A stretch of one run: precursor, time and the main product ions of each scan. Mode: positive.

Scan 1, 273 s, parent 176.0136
78.997 4
97.008 27
106.992 41
125.003 100
148.019 9
158.003 24
166.029 10
176.014 16

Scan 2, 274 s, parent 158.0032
78.997 10
97.008 43
106.992 46
125.003 100

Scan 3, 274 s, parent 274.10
154.995 4
166.995 96
168.975 13
173.006 31
182.990 100
251.089 79

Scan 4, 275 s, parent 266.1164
156.991 6
175.002 100
176.981 5
182.022 5
193.012 13
196.962 20
198.018 12
214.973 22
224.957 11
225.090 4
242.968 10
243.101 65
248.106 7
266.116 57

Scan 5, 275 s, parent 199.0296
78.997 5
97.008 18
106.992 46
125.003 100
158.003 48
176.014 29

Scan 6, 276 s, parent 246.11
88.076 6
106.087 4
154.995 14
157.011 6
158.990 6
173.006 100
174.985 7
223.094 5
228.232 5
241.105 44

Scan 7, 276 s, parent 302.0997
176.980 5
182.990 63
194.990 58
279.084 100

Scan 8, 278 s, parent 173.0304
99.003 11
122.019 65
132.004 21
150.014 100

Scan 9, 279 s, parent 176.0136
78.997 5
97.008 27
106.992 40
125.003 100
148.019 10
158.003 24
166.029 11
176.014 16

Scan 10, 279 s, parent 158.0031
78.997 12
97.008 43
106.992 49
125.003 100

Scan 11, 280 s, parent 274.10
166.995 92
168.975 13
173.006 26
182.990 100
251.089 81

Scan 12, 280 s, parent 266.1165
156.991 6
175.002 100
176.981 4
182.023 5
193.012 11
196.962 23
198.018 11
214.973 21
224.957 10
225.090 4
242.967 10
243.101 60
248.106 7
266.116 57

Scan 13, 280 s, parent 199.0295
78.997 4
97.008 18
106.992 43
125.003 100
158.003 46
176.013 28

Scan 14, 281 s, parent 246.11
154.995 14
157.011 7
158.990 5
173.006 100
174.985 6
223.094 4
241.105 41

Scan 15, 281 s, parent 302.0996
166.996 4
176.980 4
182.990 63
194.990 55
279.084 100

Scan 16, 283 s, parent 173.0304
99.003 12
122.019 66
132.004 21
150.014 100

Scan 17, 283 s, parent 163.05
122.019 13
138.034 8
139.986 6
140.030 100
163.046 56

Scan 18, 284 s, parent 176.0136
78.997 5
97.008 27
106.992 40
125.003 100
148.019 9
158.003 23
166.029 10
176.014 16

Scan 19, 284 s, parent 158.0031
78.997 11
97.008 42
106.992 47
125.003 100

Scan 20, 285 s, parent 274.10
166.995 95
168.975 14
173.006 31
182.990 100
251.089 80

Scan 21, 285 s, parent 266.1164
156.991 5
173.006 4
175.002 100
176.981 4
182.022 5
193.012 12
196.962 20
198.017 11
214.973 19
224.957 9
225.089 4
242.967 9
243.101 60
248.106 7
266.116 61

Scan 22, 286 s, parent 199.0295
78.997 5
97.008 18
106.992 46
125.003 100
158.003 49
176.014 29

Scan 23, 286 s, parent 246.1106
154.995 13
157.011 7
173.006 100
174.985 6
241.105 38

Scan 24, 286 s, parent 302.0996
176.979 4
182.990 68
194.990 58
261.072 4
279.084 100

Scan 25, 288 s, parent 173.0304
99.003 11
122.019 66
132.004 22
150.014 100

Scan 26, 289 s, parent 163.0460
122.019 13
138.034 8
139.986 5
140.030 100
163.046 54

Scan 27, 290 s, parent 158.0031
78.997 13
97.008 42
106.992 48
125.003 100

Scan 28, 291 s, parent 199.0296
78.997 4
97.008 18
106.992 45
125.003 100
158.003 47
176.013 29

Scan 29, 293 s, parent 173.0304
99.003 12
122.019 68
132.004 22
150.014 100

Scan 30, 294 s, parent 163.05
122.019 12
138.034 8
139.986 6
140.030 100
163.046 56

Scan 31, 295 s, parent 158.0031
78.997 13
97.008 42
106.992 48
125.003 100

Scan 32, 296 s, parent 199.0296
78.997 5
97.008 18
106.992 46
125.003 100
158.003 48
176.013 29

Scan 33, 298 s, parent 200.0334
88.969 6
97.008 22
106.992 38
107.995 7
114.972 6
125.003 100
125.961 4
126.006 18
128.951 32
135.945 11
146.962 24
153.956 8
158.003 17
158.962 11
159.007 29
176.014 12
176.983 12
177.017 20

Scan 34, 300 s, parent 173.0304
99.003 12
122.019 68
132.004 22
150.014 100

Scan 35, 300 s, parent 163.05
122.019 11
138.034 7
139.986 5
140.030 100
163.046 56

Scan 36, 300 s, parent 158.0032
78.997 11
97.008 41
106.992 47
125.003 100

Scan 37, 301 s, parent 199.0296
78.997 5
97.008 18
106.992 45
125.003 100
158.003 48
176.014 28

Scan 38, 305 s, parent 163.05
122.019 13
138.034 8
139.986 6
140.030 100
163.046 55

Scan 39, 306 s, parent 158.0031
78.997 12
97.008 43
106.992 46
125.003 100

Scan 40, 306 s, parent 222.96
149.024 18
176.981 72
178.971 46
194.966 6
194.991 15
199.997 67
222.961 100

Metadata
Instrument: Q-Exactive
Sample: run type: blank
Project: Pseudonitzschia Metabolomes
